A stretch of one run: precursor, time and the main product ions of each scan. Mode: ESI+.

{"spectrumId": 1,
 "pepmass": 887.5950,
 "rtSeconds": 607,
 "mz_values": [591.260, 592.265, 593.268, 608.261, 609.270, 610.274, 804.554, 869.556, 870.558, 871.562],
 "intensity_values": [100, 42, 12, 16, 69, 25, 13, 52, 32, 9]}

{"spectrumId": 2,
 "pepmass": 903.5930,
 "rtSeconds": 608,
 "mz_values": [520.247, 575.264, 576.269, 606.283, 607.284, 625.265, 661.302, 885.550, 886.556, 887.560],
 "intensity_values": [30, 100, 41, 79, 32, 29, 65, 41, 68, 34]}

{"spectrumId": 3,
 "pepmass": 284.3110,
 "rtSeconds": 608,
 "mz_values": [88.076, 102.092, 116.108, 240.233],
 "intensity_values": [100, 58, 26, 38]}

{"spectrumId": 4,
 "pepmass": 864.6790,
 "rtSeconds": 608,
 "mz_values": [778.529, 779.540, 780.546, 781.556, 782.565],
 "intensity_values": [51, 61, 100, 49, 75]}

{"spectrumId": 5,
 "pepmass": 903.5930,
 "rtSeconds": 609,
 "mz_values": [520.247, 575.265, 576.267, 606.283, 607.284, 625.263, 661.301, 885.552, 886.555, 887.562],
 "intensity_values": [30, 100, 40, 85, 36, 28, 58, 40, 68, 38]}

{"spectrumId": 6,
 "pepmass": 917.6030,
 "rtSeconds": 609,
 "mz_values": [551.265, 552.272, 589.247, 590.251, 625.265, 638.273, 639.280, 640.284, 641.263, 903.564],
 "intensity_values": [70, 30, 40, 17, 14, 16, 100, 41, 34, 15]}

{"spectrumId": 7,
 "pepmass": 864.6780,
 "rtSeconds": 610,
 "mz_values": [778.539, 779.543, 780.558, 782.567],
 "intensity_values": [61, 80, 100, 40]}

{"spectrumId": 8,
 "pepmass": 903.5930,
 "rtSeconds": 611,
 "mz_values": [520.246, 575.265, 576.268, 606.283, 607.285, 661.300, 662.304, 885.551, 886.556, 887.559],
 "intensity_values": [31, 100, 40, 80, 35, 65, 27, 40, 63, 38]}

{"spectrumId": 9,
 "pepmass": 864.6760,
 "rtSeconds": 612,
 "mz_values": [641.509, 778.531, 779.531, 780.548, 781.550, 782.565],
 "intensity_values": [18, 39, 43, 100, 45, 35]}

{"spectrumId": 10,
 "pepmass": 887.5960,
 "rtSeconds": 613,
 "mz_values": [591.260, 592.264, 593.268, 608.262, 609.269, 610.273, 804.553, 869.555, 870.558, 871.565],
 "intensity_values": [100, 40, 11, 12, 62, 30, 11, 45, 32, 11]}

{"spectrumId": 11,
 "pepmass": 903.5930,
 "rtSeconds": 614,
 "mz_values": [520.247, 575.265, 576.268, 606.283, 607.285, 661.301, 662.304, 885.551, 886.556, 887.560],
 "intensity_values": [30, 100, 42, 83, 36, 64, 30, 36, 66, 37]}

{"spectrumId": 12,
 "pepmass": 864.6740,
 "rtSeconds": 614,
 "mz_values": [778.515, 778.558, 779.537, 780.549, 781.546, 782.555],
 "intensity_values": [32, 32, 61, 100, 48, 42]}

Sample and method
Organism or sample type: Camellia sinensis
Material: green tea
Title: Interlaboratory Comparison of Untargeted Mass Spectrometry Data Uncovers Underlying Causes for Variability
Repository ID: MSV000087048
